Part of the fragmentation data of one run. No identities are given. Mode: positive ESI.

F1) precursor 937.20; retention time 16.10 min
454.97:66 507.94:55 536.05:67 542.98:54 554.00:121 568.10:94 585.87:166 609.24:54 657.09:77 667.27:74 685.04:999 701.10:141 714.85:69 804.19:67 814.00:160 832.09:939 919.23:138 937.30:98

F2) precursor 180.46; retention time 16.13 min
104.89:347 115.65:50 121.31:88 122.64:203 134.36:80 147.74:97 148.77:73 152.62:41 154.83:39 162.02:164 162.72:999 166.43:216 168.52:56 180.72:316

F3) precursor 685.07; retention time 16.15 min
294.63:35 341.09:25 357.93:48 428.59:56 429.86:38 455.17:96 456.85:135 470.98:99 479.14:55 542.14:43 552.08:112 558.97:42 568.97:34 570.02:999 636.07:29 674.82:91 683.57:50 685.19:62

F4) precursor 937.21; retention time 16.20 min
455.02:65 553.98:112 567.92:140 586.01:96 603.91:61 608.97:83 621.87:92 639.80:65 657.10:61 666.98:70 685.10:999 701.11:144 756.27:105 803.94:77 814.12:135 832.07:810 919.06:117 937.06:77

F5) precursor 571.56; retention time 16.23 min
409.09:275 458.52:306 484.02:452 488.28:850 491.49:418 492.53:273 499.25:778 503.20:490 512.80:990 514.34:363 518.95:602 521.50:344 527.36:613 547.31:631 549.10:999 552.99:684 556.71:795 563.19:453

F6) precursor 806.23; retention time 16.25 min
375.68:476 502.13:429 525.97:193 548.82:343 574.70:289 606.07:583 679.28:419 687.26:718 699.24:212 724.96:350 747.65:234 756.22:848 760.17:636 760.82:284 769.32:569 772.33:277 797.11:999 806.05:860

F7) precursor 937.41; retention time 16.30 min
454.95:98 554.05:146 567.84:91 585.95:60 639.03:53 657.07:63 667.08:98 685.06:999 686.16:152 708.84:57 756.18:71 804.13:52 814.31:91 832.10:718 833.09:123 919.23:140 920.18:75 937.17:290

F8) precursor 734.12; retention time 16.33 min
312.58:250 407.80:364 429.53:381 496.97:225 505.11:204 519.57:516 520.95:208 599.15:190 644.59:713 671.94:171 681.02:316 694.48:361 696.29:153 701.94:360 715.04:456 716.18:253 725.10:237 734.19:999

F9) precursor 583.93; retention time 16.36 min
375.07:271 387.97:461 457.14:314 486.90:316 496.23:335 498.14:386 511.23:366 530.09:283 531.64:999 548.22:801 550.89:478 565.64:286 567.78:727 573.45:310 574.12:945 574.82:274 576.04:383 584.14:722

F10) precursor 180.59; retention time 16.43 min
85.56:77 115.64:140 122.64:89 145.05:46 148.58:232 150.49:120 151.68:73 152.42:140 162.51:999 163.60:35 166.17:63 171.57:32 180.64:284

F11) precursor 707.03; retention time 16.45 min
279.78:374 433.88:310 477.92:369 479.17:175 564.83:328 576.16:330 599.12:189 632.50:139 634.62:299 640.19:409 644.65:348 649.01:557 653.29:361 661.09:294 683.04:148 689.32:213 697.80:291 707.31:999

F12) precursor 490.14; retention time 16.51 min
318.77:162 320.14:176 352.62:189 359.93:146 389.10:238 401.52:288 420.15:177 425.89:999 433.12:440 435.29:428 436.48:298 437.88:557 460.91:180 472.02:382 475.74:714 480.31:596 481.15:606 487.62:142

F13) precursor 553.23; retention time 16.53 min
243.86:386 326.07:999 342.97:430 351.05:140 367.00:100 438.85:213 451.07:312 472.66:127 492.93:233 508.66:148 518.32:141 530.16:298 531.25:99 535.69:175 537.39:100 542.67:239 544.29:123 553.04:376

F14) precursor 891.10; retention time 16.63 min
342.03:186 592.55:379 607.29:522 646.25:134 703.06:326 743.03:197 775.16:302 793.54:156 801.19:432 821.77:546 841.24:570 842.36:396 846.30:199 850.32:999 858.32:136 869.29:388 873.51:266 879.08:249

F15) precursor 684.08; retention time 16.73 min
244.12:627 330.34:218 342.03:567 367.67:231 372.77:712 424.36:282 453.83:334 459.29:134 551.81:135 553.50:528 599.17:549 617.83:866 625.89:726 644.39:446 649.36:330 655.31:413 666.17:378 684.30:999

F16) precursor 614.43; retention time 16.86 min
352.85:65 401.65:30 428.98:88 472.20:81 500.83:149 504.19:45 507.60:122 518.06:157 526.88:391 560.26:62 585.39:151 597.10:244 598.50:214 614.33:999

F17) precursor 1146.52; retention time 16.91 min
883.12:874 1071.04:170 1146.60:999

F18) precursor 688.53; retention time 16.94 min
334.95:137 368.07:116 419.57:79 439.01:84 459.10:114 469.93:135 542.59:114 568.77:98 571.00:96 575.42:349 619.79:165 639.24:673 651.49:417 670.08:148 671.78:150 673.31:86 682.08:213 688.30:999

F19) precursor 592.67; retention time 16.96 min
331.03:970 411.64:999 432.61:412 445.55:453 456.52:542 485.29:422 505.93:281 510.99:998 530.22:562 538.56:574 547.96:405 555.88:400 563.19:134 573.71:362 574.90:190 577.68:269 583.29:761

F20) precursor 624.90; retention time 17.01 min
254.27:180 261.76:68 416.61:72 438.82:210 483.74:55 501.21:111 513.23:261 516.69:139 538.61:253 544.14:296 553.02:999 558.50:117 559.74:430 561.85:219 567.44:240 588.79:322 610.34:319 625.04:575

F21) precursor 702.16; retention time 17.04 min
428.42:279 446.09:35 502.62:179 508.00:142 572.37:345 580.09:169 588.16:22 595.00:86 629.03:72 630.69:180 652.51:340 653.49:999 657.26:110 658.82:250 663.70:671 680.12:403 700.53:115 702.01:201

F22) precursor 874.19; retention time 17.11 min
274.45:85 484.64:58 521.10:57 530.83:53 549.03:855 588.14:45 599.94:141 611.94:147 644.84:79 727.15:131 731.07:44 756.92:57 758.47:263 759.23:999 775.43:49 806.41:67 855.89:36 856.90:36

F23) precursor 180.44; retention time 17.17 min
68.96:26 86.73:204 106.05:27 115.58:48 122.61:283 133.84:88 134.80:83 148.64:22 150.71:41 152.14:58 162.69:999 163.78:98 166.66:38 180.15:37

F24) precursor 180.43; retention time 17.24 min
119.25:153 120.82:239 123.83:95 133.52:42 135.13:66 135.79:76 136.74:89 138.77:36 147.98:129 148.81:98 151.85:80 153.79:85 162.74:999 165.52:36 166.57:36

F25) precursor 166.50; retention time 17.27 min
73.56:61 104.79:25 106.21:30 119.80:235 121.05:109 122.59:60 124.70:55 133.90:96 134.59:680 138.98:48 148.67:173 151.37:97 152.40:999 166.79:245

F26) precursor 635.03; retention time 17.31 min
220.75:175 376.93:119 399.04:321 408.30:280 466.01:140 494.05:430 503.05:101 511.67:421 578.21:999 585.48:306 611.06:54 612.92:263 616.84:703 625.51:251 634.89:460

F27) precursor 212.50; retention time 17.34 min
66.82:44 120.92:110 122.75:154 134.75:53 139.19:57 148.96:152 149.79:107 166.65:235 176.03:46 176.65:74 179.73:104 194.70:999 212.81:480

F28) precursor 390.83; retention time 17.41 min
112.58:39 148.89:999 166.66:482 180.64:26 259.48:25 260.35:180 278.66:679

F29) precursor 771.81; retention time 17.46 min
344.07:720 527.84:958 542.96:302 544.09:399 583.01:349 588.74:406 605.08:322 626.02:276 642.13:285 664.54:316 675.18:880 685.22:272 705.25:478 707.10:164 727.05:999 756.71:511 759.27:294 762.10:613

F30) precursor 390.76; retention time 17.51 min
112.49:31 148.87:999 166.70:484 260.35:138 278.65:644

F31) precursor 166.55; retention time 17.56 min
58.55:42 106.28:36 119.84:284 134.56:939 137.82:38 148.76:93 151.43:56 152.55:999 161.55:67 166.65:254

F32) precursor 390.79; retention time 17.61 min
112.46:23 148.32:23 148.92:999 162.97:22 166.66:531 180.70:36 259.78:45 260.48:134 277.89:38 278.68:784

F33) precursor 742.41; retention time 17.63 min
344.03:53 409.12:121 589.19:223 625.29:201 627.50:206 670.00:363 686.78:182 692.59:362 698.30:97 708.58:58 709.71:181 719.96:157 720.69:114 722.00:217 724.28:612 732.87:999 742.15:251

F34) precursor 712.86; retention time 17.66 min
396.88:309 434.08:697 453.87:171 510.77:218 516.85:507 539.45:999 553.16:341 619.58:54 667.68:834 669.15:259 676.02:454 679.90:463 693.76:172 695.09:709 697.55:306 704.00:981 712.95:296

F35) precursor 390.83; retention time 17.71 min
112.69:48 148.88:999 162.93:50 165.95:55 166.65:622 259.92:119 260.55:124 277.74:24 278.62:899 369.27:26 382.33:33

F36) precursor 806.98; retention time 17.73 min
330.65:251 463.77:537 478.11:348 548.09:213 576.18:709 599.92:200 609.00:259 617.33:562 646.25:189 689.81:184 705.27:668 718.00:385 734.58:493 743.07:350 744.11:506 764.49:311 785.33:713 807.12:999

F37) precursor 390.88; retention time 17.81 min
112.61:34 148.87:999 162.87:21 165.68:25 166.65:542 180.76:44 260.38:168 278.61:746

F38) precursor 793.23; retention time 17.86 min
385.91:165 489.28:230 563.86:157 567.04:132 581.69:397 622.36:366 663.29:137 665.62:175 676.28:233 704.55:179 713.92:154 725.76:237 749.69:146 763.37:170 770.16:586 770.78:132 775.23:268 793.27:999

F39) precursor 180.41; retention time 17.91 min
80.72:155 104.59:86 120.71:36 122.91:101 124.83:48 134.84:33 135.93:37 147.67:163 151.58:73 152.72:179 162.74:999 165.92:112

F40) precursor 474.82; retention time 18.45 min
288.96:276 334.66:297 340.50:183 347.82:315 351.50:514 352.34:999 362.41:209 364.58:272 365.20:179 366.28:412 378.26:296 380.17:661 390.92:207 397.80:194 417.01:404 456.48:206 460.49:323 461.09:178

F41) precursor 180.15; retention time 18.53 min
104.71:156 122.59:63 127.83:39 134.81:77 137.87:54 144.73:60 147.28:42 148.00:43 148.77:36 162.32:189 162.94:235 166.59:23 172.54:17 179.89:999

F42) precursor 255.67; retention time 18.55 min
170.46:20 218.71:23 236.77:56 237.78:137 238.66:999 244.50:47 254.15:50 255.73:25

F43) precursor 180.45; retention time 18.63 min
104.46:148 110.95:110 119.68:63 134.92:128 148.85:145 151.79:37 152.56:244 161.96:470 162.75:999 165.43:356 166.72:62

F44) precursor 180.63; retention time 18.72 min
85.68:90 104.54:280 105.72:35 110.64:100 115.87:98 119.86:37 122.77:215 126.32:55 134.32:36 136.72:124 148.54:307 152.51:162 162.72:999 163.76:68 165.42:52 166.46:119 180.94:492

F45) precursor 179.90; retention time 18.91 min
94.51:62 116.88:72 133.48:134 136.19:150 162.61:490 165.56:220 178.02:339 180.02:999

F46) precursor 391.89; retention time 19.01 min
112.64:34 148.89:999 149.89:40 166.64:541 180.66:20 259.78:100 260.51:255 278.64:875

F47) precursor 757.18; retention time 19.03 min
361.35:405 484.43:591 489.46:718 532.20:252 556.73:861 593.81:59 630.76:212 639.88:285 674.27:78 713.28:999 724.37:740 730.33:441 734.96:322 738.01:192 738.76:475 739.95:96 741.09:193 751.21:400

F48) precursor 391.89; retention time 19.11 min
112.57:40 148.88:999 149.86:34 162.89:41 166.64:500 167.65:23 258.33:31 259.78:140 260.54:226 277.79:21 278.63:882 279.66:36 350.45:22 352.07:23

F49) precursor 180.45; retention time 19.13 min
92.62:180 122.50:118 134.72:65 136.67:220 147.95:195 148.73:269 150.93:126 152.81:192 154.60:39 160.71:71 162.71:999 166.05:59

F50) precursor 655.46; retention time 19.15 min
255.46:82 339.85:94 341.72:999 508.08:105 522.04:247 546.24:157 588.57:157 623.21:45 640.28:129 655.20:352

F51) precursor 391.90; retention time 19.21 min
112.45:53 148.90:877 162.84:37 166.65:408 259.35:31 260.27:297 278.65:999

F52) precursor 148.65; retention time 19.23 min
116.54:999 129.76:44 130.74:52 133.42:25 134.45:345 147.10:36 148.64:419

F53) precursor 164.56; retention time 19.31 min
76.56:32 88.63:133 107.35:116 130.48:56 131.56:149 132.55:999 133.69:134 135.83:65 145.79:63 146.76:120 149.41:98 150.49:350 164.54:20

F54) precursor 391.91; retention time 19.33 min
112.41:55 148.90:999 149.81:31 162.85:31 166.63:460 167.72:29 180.61:46 260.08:237 260.69:110 278.63:973 279.59:23

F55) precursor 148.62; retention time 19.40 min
102.61:45 104.86:46 116.52:999 120.81:33 127.41:41 129.71:101 130.61:79 133.89:95 134.50:366 148.72:336

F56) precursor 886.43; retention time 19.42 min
507.98:282 559.32:999 590.31:290 756.28:352 772.07:346 777.40:362 783.55:243 822.45:361 843.38:175 866.98:401 869.10:154 871.63:313 886.53:349

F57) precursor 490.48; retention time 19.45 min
266.72:146 272.78:221 297.41:475 301.91:130 318.65:402 320.66:385 350.42:269 378.68:999 394.27:270 406.76:634 409.60:816 444.05:188 455.02:530 461.69:600 472.12:744 472.96:37

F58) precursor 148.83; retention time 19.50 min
102.08:56 113.73:29 115.94:118 116.60:999 129.85:82 130.85:26 133.31:37 134.45:378 137.86:21 148.79:412

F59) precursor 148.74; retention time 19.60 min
83.64:33 102.72:40 105.12:24 116.55:999 129.31:33 130.28:34 133.42:38 134.44:650 148.89:166

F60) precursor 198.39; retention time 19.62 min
113.72:615 140.99:241 148.78:405 151.82:504 162.65:999 166.89:292 167.88:603 179.50:693 180.51:812 181.19:409 183.43:575 184.27:769

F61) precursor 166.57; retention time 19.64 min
92.87:29 98.95:32 106.61:47 118.76:27 119.81:129 124.42:93 132.66:54 133.39:41 134.48:764 139.10:22 148.74:378 150.42:64 151.56:273 152.51:999 166.64:357

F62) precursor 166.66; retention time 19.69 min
119.86:180 121.09:72 134.59:641 138.87:50 147.29:32 148.66:42 152.45:999 166.72:297

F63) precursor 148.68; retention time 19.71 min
113.43:28 116.52:999 117.39:33 129.71:108 133.68:63 134.50:309 148.91:82

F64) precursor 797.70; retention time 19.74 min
542.08:147 564.27:196 606.09:636 615.30:109 641.03:390 651.89:154 657.11:155 668.00:180 681.88:319 685.33:238 693.26:186 696.98:652 700.47:287 731.93:507 758.36:625 770.06:169 784.22:154 797.34:999

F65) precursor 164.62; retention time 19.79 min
106.76:163 108.72:342 117.54:243 120.53:302 121.22:219 122.93:93 132.62:999 133.60:172 134.33:81 138.52:545 140.09:465 146.66:272 148.24:249 150.00:717 150.65:352

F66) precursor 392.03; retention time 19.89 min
112.54:48 148.87:999 149.79:42 166.65:452 167.72:22 260.27:359 261.38:25 277.45:36 278.62:918 279.73:64

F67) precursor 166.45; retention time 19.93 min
80.61:56 110.85:47 119.81:209 121.04:48 122.69:32 130.64:28 133.49:98 134.63:999 138.93:71 140.51:31 148.51:112 149.86:45 152.46:956 162.62:40 166.64:149

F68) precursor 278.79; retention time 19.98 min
81.16:78 135.52:31 144.88:31 148.84:232 166.20:56 174.88:44 180.43:77 204.68:999 232.80:177 233.51:307 236.55:67 246.65:68 250.90:74 260.88:34 264.17:145 278.78:153

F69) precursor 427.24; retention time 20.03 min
264.71:45 296.13:72 297.72:200 320.72:237 321.66:119 338.41:261 366.95:439 380.60:90 381.82:93 398.46:210 407.00:64 409.60:63 411.31:61 412.56:147 427.04:999

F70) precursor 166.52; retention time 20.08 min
107.05:60 108.85:26 119.76:342 120.90:110 123.02:26 130.73:81 134.62:999 147.85:68 148.78:194 151.94:153 152.55:780 166.41:517

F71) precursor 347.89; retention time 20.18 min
253.73:121 266.46:176 286.93:220 301.54:511 304.80:73 306.71:78 307.49:230 328.85:119 330.57:165 332.94:29 337.18:48 347.93:999

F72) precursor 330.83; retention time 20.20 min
108.10:33 156.78:38 184.78:39 201.62:72 211.02:76 252.18:23 254.71:35 260.54:35 262.78:32 276.76:142 294.41:192 295.03:999 298.88:25 312.81:438 314.95:22 315.82:68 331.08:75

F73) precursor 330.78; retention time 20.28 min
184.85:71 202.67:25 243.00:38 252.48:46 276.86:59 294.86:999 302.63:22 312.69:186 316.52:35 330.86:26

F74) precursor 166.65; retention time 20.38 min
104.57:49 119.91:239 121.03:129 132.38:31 134.57:791 138.67:57 144.45:45 148.98:84 152.43:999 166.53:414

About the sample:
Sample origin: Pseudomonas aeruginosa
Acquired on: LCQ Advantage
Study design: Pseudomonas aeruginosa PA14 was grown with or without the bile acid taurolithocholic acid (TLCA) to see how it alters specialized metabolism. Extracts were separated into fractions A-G and analysed by tandem MS, with media-only and media plus TLCA controls.
This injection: treatment: taurolithocholic acid (TLCA); strain: PA14
Study: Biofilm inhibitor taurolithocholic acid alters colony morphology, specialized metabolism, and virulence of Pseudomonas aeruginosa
